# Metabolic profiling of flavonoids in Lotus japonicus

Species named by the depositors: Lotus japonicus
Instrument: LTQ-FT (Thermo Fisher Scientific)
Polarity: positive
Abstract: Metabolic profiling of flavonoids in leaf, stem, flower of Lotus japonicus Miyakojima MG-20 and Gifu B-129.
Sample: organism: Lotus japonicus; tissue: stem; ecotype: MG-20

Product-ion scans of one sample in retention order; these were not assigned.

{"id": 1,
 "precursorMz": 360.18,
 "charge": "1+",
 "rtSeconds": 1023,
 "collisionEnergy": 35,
 "m_z": [231.12, 285.17, 232.22, 185.08],
 "abundance": [999, 110, 97, 43]}

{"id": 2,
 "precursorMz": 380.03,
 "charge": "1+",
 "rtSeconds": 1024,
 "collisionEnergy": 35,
 "m_z": [311.94, 310.96, 309.94, 312.96],
 "abundance": [999, 386, 281, 130]}

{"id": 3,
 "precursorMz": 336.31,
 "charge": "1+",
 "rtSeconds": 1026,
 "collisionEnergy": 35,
 "m_z": [249.02, 130.22, 249.98, 317.07, 173.09, 295.89, 293.78, 318.12],
 "abundance": [999, 211, 98, 92, 90, 72, 57, 50]}

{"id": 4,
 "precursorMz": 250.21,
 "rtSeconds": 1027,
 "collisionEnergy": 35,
 "m_z": [173.00, 114.95, 117.00, 174.06, 175.01, 230.96, 101.00],
 "abundance": [999, 300, 137, 121, 92, 60, 56]}

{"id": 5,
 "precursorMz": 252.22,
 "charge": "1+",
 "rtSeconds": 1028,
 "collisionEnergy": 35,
 "m_z": [207.06, 208.13],
 "abundance": [999, 100]}

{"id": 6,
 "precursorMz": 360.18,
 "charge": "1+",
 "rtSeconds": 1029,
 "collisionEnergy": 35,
 "m_z": [231.09, 285.12, 313.14, 232.11, 315.17],
 "abundance": [999, 123, 120, 111, 88]}

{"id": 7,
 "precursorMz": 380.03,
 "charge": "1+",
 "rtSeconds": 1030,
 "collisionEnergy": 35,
 "m_z": [312.00, 311.03, 310.02, 312.93],
 "abundance": [999, 410, 215, 127]}

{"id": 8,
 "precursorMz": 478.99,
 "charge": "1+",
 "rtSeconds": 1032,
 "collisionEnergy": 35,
 "m_z": [437.89, 455.59, 439.02],
 "abundance": [999, 161, 158]}

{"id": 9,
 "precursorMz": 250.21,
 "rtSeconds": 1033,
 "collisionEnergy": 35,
 "m_z": [172.98, 115.06, 174.03, 117.05, 100.97, 174.99],
 "abundance": [999, 334, 141, 121, 66, 57]}

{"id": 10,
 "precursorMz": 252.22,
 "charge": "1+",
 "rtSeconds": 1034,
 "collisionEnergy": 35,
 "m_z": [207.11, 208.09],
 "abundance": [999, 80]}

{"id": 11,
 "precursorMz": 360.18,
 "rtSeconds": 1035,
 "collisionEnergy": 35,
 "m_z": [231.08, 313.08, 232.08, 285.19, 315.13, 185.14, 314.14, 303.25, 199.10],
 "abundance": [999, 138, 104, 91, 72, 53, 48, 42, 42]}

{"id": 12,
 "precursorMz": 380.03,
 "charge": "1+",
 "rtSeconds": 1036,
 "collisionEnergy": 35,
 "m_z": [311.94, 310.95, 309.99, 312.95],
 "abundance": [999, 456, 178, 119]}

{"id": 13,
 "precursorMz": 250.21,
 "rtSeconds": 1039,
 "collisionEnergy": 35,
 "m_z": [173.00, 114.99, 117.03, 174.05, 175.03, 101.06, 230.99],
 "abundance": [999, 304, 123, 111, 58, 53, 40]}

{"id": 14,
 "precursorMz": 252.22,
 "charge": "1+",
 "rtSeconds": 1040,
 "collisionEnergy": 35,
 "m_z": [207.06, 208.10],
 "abundance": [999, 77]}

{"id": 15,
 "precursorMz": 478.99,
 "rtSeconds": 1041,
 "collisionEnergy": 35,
 "m_z": [437.97, 438.99, 455.58, 301.18],
 "abundance": [999, 151, 129, 40]}

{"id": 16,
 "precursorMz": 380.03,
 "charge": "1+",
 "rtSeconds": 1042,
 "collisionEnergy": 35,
 "m_z": [311.94, 310.97, 309.95, 313.03],
 "abundance": [999, 428, 221, 104]}

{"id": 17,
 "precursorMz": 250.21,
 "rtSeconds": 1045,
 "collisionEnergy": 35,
 "m_z": [172.98, 115.00, 117.00, 174.01, 230.91, 175.08, 101.05],
 "abundance": [999, 285, 109, 106, 61, 60, 44]}

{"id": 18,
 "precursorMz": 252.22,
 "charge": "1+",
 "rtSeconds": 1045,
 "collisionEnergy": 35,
 "m_z": [207.05, 208.15],
 "abundance": [999, 79]}

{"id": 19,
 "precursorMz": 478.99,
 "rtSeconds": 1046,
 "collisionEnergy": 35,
 "m_z": [437.92, 438.91, 455.50, 301.20],
 "abundance": [999, 165, 160, 65]}

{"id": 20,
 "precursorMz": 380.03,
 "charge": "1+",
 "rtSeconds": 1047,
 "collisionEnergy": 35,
 "m_z": [312.00, 311.08, 310.01, 312.92],
 "abundance": [999, 527, 173, 122]}

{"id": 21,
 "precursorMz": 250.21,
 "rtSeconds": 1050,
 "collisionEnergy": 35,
 "m_z": [172.99, 115.00, 174.05, 117.01, 101.05, 231.00, 175.08],
 "abundance": [999, 309, 108, 107, 69, 67, 66]}

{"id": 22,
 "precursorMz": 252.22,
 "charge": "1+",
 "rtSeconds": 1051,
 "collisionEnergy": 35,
 "m_z": [207.08, 208.16],
 "abundance": [999, 88]}

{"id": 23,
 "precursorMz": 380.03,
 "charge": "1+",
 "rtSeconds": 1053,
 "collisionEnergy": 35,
 "m_z": [311.90, 310.96, 309.97, 313.00],
 "abundance": [999, 406, 142, 121]}

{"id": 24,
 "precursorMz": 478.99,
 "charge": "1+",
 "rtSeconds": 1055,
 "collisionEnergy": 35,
 "m_z": [437.94, 438.95, 301.12, 455.56],
 "abundance": [999, 199, 180, 129]}

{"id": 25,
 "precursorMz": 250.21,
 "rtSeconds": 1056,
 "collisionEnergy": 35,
 "m_z": [173.05, 114.95, 117.13, 174.03, 174.97, 230.99, 100.98],
 "abundance": [999, 341, 134, 106, 83, 57, 50]}

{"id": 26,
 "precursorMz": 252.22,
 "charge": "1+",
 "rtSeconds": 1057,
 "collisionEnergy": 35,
 "m_z": [207.08, 208.19],
 "abundance": [999, 104]}

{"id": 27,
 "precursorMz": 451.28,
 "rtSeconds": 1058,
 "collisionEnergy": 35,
 "m_z": [434.11, 432.03, 432.96, 408.84, 274.26, 404.88, 405.95, 409.81, 410.81, 290.48, 414.90, 289.04, 404.00, 421.18, 288.13, 430.91, 406.98, 390.04, 416.46, 413.95, 335.07, 368.99],
 "abundance": [999, 880, 789, 716, 625, 597, 586, 569, 381, 332, 330, 325, 322, 305, 290, 289, 287, 274, 251, 243, 240, 237]}

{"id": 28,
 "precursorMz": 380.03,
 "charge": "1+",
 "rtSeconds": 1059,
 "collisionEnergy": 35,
 "m_z": [311.92, 310.97, 309.95, 312.96],
 "abundance": [999, 423, 146, 127]}

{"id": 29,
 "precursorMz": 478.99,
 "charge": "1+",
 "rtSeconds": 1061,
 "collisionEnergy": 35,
 "m_z": [438.04, 438.95, 455.59, 301.17],
 "abundance": [999, 159, 139, 60]}

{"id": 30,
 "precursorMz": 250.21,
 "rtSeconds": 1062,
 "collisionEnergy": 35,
 "m_z": [172.99, 115.01, 117.01, 174.06, 175.08, 230.94, 101.12],
 "abundance": [999, 334, 131, 107, 73, 56, 55]}

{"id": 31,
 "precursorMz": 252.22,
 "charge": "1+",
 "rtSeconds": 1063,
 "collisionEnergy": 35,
 "m_z": [207.09, 208.11],
 "abundance": [999, 113]}

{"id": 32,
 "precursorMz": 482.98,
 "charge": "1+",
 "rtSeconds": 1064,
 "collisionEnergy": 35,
 "m_z": [441.96, 439.96, 441.04, 443.07, 459.59, 457.48, 458.75],
 "abundance": [999, 872, 349, 182, 139, 132, 81]}

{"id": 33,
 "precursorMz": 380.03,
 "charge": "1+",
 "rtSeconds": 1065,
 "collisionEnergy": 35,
 "m_z": [312.01, 311.01, 309.98, 312.98],
 "abundance": [999, 413, 192, 124]}

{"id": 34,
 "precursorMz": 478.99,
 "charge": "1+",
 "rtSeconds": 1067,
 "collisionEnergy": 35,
 "m_z": [437.98, 438.99, 455.58, 432.82],
 "abundance": [999, 175, 154, 59]}

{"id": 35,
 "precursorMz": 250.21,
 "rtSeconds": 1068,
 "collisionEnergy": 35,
 "m_z": [173.03, 114.98, 117.01, 174.04, 175.12, 231.06, 100.99],
 "abundance": [999, 330, 125, 122, 95, 68, 53]}

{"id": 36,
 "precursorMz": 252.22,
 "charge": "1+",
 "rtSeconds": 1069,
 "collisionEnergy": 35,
 "m_z": [207.08, 208.06, 211.01],
 "abundance": [999, 79, 45]}

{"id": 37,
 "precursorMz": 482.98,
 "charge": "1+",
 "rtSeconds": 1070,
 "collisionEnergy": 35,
 "m_z": [441.99, 440.00, 441.04, 459.53, 443.00, 457.55, 458.56],
 "abundance": [999, 873, 331, 166, 141, 122, 56]}

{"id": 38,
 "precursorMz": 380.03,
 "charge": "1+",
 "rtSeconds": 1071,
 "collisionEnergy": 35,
 "m_z": [311.99, 311.08, 310.07, 312.98],
 "abundance": [999, 525, 244, 126]}

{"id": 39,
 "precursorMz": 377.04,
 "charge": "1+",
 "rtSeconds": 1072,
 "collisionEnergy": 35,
 "m_z": [307.97, 309.93, 309.14],
 "abundance": [999, 839, 179]}

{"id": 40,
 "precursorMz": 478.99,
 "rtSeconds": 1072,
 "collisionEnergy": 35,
 "m_z": [437.97, 439.00, 455.66, 432.89, 454.96],
 "abundance": [999, 157, 124, 53, 52]}

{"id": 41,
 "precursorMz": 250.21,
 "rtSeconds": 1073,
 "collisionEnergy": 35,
 "m_z": [173.02, 114.97, 117.12, 174.00, 174.98, 231.03, 100.94],
 "abundance": [999, 312, 120, 105, 70, 65, 48]}

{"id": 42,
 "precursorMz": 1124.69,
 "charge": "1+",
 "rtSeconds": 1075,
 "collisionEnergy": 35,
 "m_z": [1065.57, 1066.62, 1105.63, 1067.64, 1106.62, 994.57, 1107.59, 1068.54, 995.56],
 "abundance": [999, 626, 249, 233, 149, 69, 58, 48, 41]}

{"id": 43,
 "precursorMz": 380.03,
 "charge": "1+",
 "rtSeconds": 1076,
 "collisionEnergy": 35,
 "m_z": [311.92, 310.93, 309.93, 312.90],
 "abundance": [999, 418, 172, 124]}

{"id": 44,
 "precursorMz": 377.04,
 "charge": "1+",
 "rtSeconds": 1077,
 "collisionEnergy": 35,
 "m_z": [307.98, 309.94, 309.06],
 "abundance": [999, 862, 193]}

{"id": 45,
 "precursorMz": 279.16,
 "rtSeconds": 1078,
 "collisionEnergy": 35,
 "m_z": [262.13, 263.14, 237.03, 180.04, 204.91, 162.87],
 "abundance": [999, 80, 69, 56, 50, 42]}

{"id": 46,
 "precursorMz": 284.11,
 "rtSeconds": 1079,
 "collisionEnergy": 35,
 "m_z": [267.04, 239.20, 234.04, 265.21, 185.09, 220.97, 266.32, 255.22, 233.09, 201.73, 203.15, 242.19, 133.22, 240.24, 249.30, 263.01, 209.15, 166.27, 248.04, 213.16, 277.60, 274.82],
 "abundance": [999, 966, 507, 374, 257, 185, 172, 137, 122, 120, 119, 105, 103, 98, 88, 88, 85, 82, 81, 79, 78, 76]}

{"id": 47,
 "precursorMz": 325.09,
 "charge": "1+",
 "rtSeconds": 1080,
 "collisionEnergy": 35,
 "m_z": [268.21, 282.09, 269.21, 184.98, 283.01, 306.02, 307.06, 212.11, 278.95],
 "abundance": [999, 170, 119, 105, 71, 70, 69, 69, 54]}

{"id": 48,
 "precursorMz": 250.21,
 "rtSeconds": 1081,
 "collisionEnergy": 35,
 "m_z": [173.03, 114.96, 117.07, 174.03, 174.96, 230.96, 100.97],
 "abundance": [999, 347, 120, 116, 82, 67, 43]}

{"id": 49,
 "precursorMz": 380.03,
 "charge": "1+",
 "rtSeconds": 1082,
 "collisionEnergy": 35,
 "m_z": [311.97, 311.02, 310.04, 312.97],
 "abundance": [999, 427, 222, 91]}

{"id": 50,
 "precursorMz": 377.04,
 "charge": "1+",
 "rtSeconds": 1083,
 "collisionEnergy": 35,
 "m_z": [307.96, 309.95, 309.11],
 "abundance": [999, 909, 187]}

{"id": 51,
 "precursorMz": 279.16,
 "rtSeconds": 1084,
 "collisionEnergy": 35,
 "m_z": [262.08, 263.08, 237.06, 204.89, 180.09, 162.97, 233.04],
 "abundance": [999, 98, 85, 64, 50, 48, 48]}

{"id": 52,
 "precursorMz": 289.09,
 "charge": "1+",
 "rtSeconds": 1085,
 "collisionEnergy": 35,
 "m_z": [127.05, 249.17],
 "abundance": [999, 57]}

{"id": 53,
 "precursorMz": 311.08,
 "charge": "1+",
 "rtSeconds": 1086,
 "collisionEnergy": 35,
 "m_z": [149.09, 185.10, 246.05, 282.03, 268.02, 290.97, 247.16, 292.82, 284.16, 283.04, 269.92, 245.13, 202.04, 244.14, 269.09, 150.07, 237.04, 203.38, 235.36, 186.09, 204.10, 281.41],
 "abundance": [999, 789, 294, 273, 220, 203, 137, 136, 133, 106, 93, 83, 79, 69, 58, 53, 52, 51, 48, 48, 47, 45]}

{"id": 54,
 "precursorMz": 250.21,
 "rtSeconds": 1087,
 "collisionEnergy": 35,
 "m_z": [173.02, 114.95, 117.09, 174.06, 230.96, 175.00, 101.00],
 "abundance": [999, 268, 108, 104, 61, 60, 59]}

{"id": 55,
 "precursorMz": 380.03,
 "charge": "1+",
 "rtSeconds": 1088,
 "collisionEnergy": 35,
 "m_z": [311.90, 310.94, 309.92, 312.93],
 "abundance": [999, 439, 149, 104]}

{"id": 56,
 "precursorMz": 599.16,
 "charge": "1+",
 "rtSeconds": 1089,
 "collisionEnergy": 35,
 "m_z": [311.11],
 "abundance": [999]}

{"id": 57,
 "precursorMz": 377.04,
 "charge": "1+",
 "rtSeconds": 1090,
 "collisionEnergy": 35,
 "m_z": [307.94, 310.03, 309.10],
 "abundance": [999, 855, 194]}

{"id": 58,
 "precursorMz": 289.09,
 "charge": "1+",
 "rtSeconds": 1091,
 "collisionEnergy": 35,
 "m_z": [127.01],
 "abundance": [999]}

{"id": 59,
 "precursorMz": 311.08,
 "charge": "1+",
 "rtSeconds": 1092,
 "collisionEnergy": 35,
 "m_z": [185.04, 149.04, 282.08],
 "abundance": [999, 852, 40]}

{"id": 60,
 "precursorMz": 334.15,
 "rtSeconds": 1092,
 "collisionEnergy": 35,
 "m_z": [289.01, 313.02, 287.31, 316.10, 317.18],
 "abundance": [999, 142, 83, 80, 55]}
